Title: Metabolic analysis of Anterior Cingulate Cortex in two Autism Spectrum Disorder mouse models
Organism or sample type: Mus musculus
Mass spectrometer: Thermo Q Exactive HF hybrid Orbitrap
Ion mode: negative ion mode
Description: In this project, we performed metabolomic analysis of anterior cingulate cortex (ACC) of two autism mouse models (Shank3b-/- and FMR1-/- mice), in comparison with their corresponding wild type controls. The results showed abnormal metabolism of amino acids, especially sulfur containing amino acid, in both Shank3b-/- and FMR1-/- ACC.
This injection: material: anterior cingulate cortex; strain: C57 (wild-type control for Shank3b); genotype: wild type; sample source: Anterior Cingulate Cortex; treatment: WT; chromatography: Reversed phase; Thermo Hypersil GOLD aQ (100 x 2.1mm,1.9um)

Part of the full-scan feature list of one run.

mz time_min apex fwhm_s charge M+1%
116.9289 0.03 2.5e5 4 - -
162.8939 0.03 2.4e5 1 - -
160.8931 0.03 1.7e5 1 - -
156.8952 0.03 1.6e5 1 - -
159.8943 0.03 1.6e5 1 - -
161.8945 0.03 1.0e5 1 - -
164.8959 0.03 1.0e5 1 - -
141.0173 0.05 1.3e5 2 - -
141.0174 0.10 2.8e5 2 - -
160.9359 0.10 2.4e5 2 - -
115.9211 0.10 2.0e5 1 - -
235.9741 0.10 1.5e5 3 - -
234.9761 0.10 1.2e5 2 - -
162.8939 0.11 2.7e5 1 - -
160.8931 0.11 1.9e5 1 - -
159.8943 0.11 1.7e5 3 - -
164.8958 0.11 1.0e5 1 - -
156.8952 0.11 1.7e5 1 - -
160.9359 0.17 2.6e5 2 - -
141.0174 0.17 2.1e5 2 1 3
235.9741 0.17 1.8e5 2 1 5
234.9762 0.17 1.5e5 2 - -
116.9289 0.17 6.5e5 3 - -
162.8939 0.17 2.8e5 2 - -
160.8931 0.17 2.0e5 2 - -
159.8943 0.17 1.8e5 2 - -
156.8952 0.17 1.8e5 2 - -
164.8959 0.17 1.1e5 2 - -
142.9254 0.17 1.1e5 2 - -
161.8945 0.17 1.1e5 2 - -
149.0099 0.25 1.6e5 6 - -
159.0111 0.26 1.3e5 5 - -
145.0318 0.28 1.6e5 4 1 4
101.0055 0.28 1.2e5 6 - -
177.0218 0.28 1.1e5 4 - -
159.8943 0.29 6.9e5 2 - -
220.8997 0.30 2.7e5 1 - -
218.8989 0.30 1.9e5 1 - -
194.8837 0.30 1.8e5 1 - -
252.8894 0.30 1.7e5 1 - -
217.8999 0.30 1.7e5 1 - -
214.9009 0.30 1.7e5 1 - -
192.8831 0.30 1.2e5 1 - -
249.8898 0.30 1.2e5 1 - -
191.8842 0.30 1.2e5 1 - -
250.8885 0.30 1.1e5 1 - -
219.9005 0.30 1.1e5 1 - -
222.9016 0.30 1.1e5 1 - -
149.0099 0.31 2.2e5 15 - -
178.8888 0.31 1.0e5 3 - -
158.8937 0.31 1.2e6 2 - -
195.0322 0.31 1.2e5 2 - -
117.9291 0.32 4.9e5 1 - -
121.0299 0.32 2.7e5 2 - -
114.9345 0.32 2.0e5 2 - -
281.2492 0.32 1.9e5 2 1 24
303.2337 0.32 1.9e5 2 - -
115.0769 0.32 1.8e5 2 - -
157.1238 0.32 1.5e5 2 - -
112.0520 0.32 1.2e5 2 - -
101.0611 0.38 3.4e5 4 - -
115.9211 0.40 1.1e6 2 - -
162.8940 0.40 8.3e5 2 - -
160.8933 0.40 5.5e5 2 - -
159.8944 0.40 5.2e5 2 - -
156.8953 0.40 5.1e5 2 - -
158.8937 0.40 3.1e5 2 - -
161.8946 0.40 3.0e5 2 - -
141.0176 0.40 2.9e5 2 - -
117.9291 0.40 1.3e5 2 - -
132.9239 0.40 1.3e5 2 - -
101.0611 0.43 3.0e5 1 - -
101.0611 0.45 3.0e5 2 - -
116.9290 0.46 1.1e6 1 - -
162.8940 0.46 1.0e6 1 - -
160.8932 0.46 6.9e5 1 - -
156.8953 0.46 5.9e5 1 - -
115.9212 0.46 4.0e5 1 - -
164.8960 0.46 3.7e5 2 - -
161.8946 0.46 3.7e5 2 - -
158.8937 0.46 3.4e5 2 - -
117.9291 0.46 1.2e5 1 - -
303.2338 0.51 1.5e5 1 - -
149.0246 0.51 1.3e5 2 - -
118.9246 0.52 1.1e6 1 - -
219.0279 0.52 1.0e6 1 - -
117.9291 0.52 9.2e5 1 - -
141.9290 0.52 4.5e5 1 - -
218.9587 0.52 4.4e5 5 - -
276.8334 0.52 3.0e5 1 - -
176.9094 0.52 2.5e5 1 - -
179.0148 0.52 2.0e5 1 - -
113.9266 0.53 8.9e5 1 - -
100.9263 0.53 5.1e5 1 - -
117.9195 0.53 4.1e5 3 - -
318.9739 0.53 3.9e5 4 - -
101.9341 0.53 2.5e5 2 - -
131.9447 0.53 2.5e5 1 - -
101.9245 0.53 1.1e5 3 - -
133.9240 0.53 1.1e5 1 - -
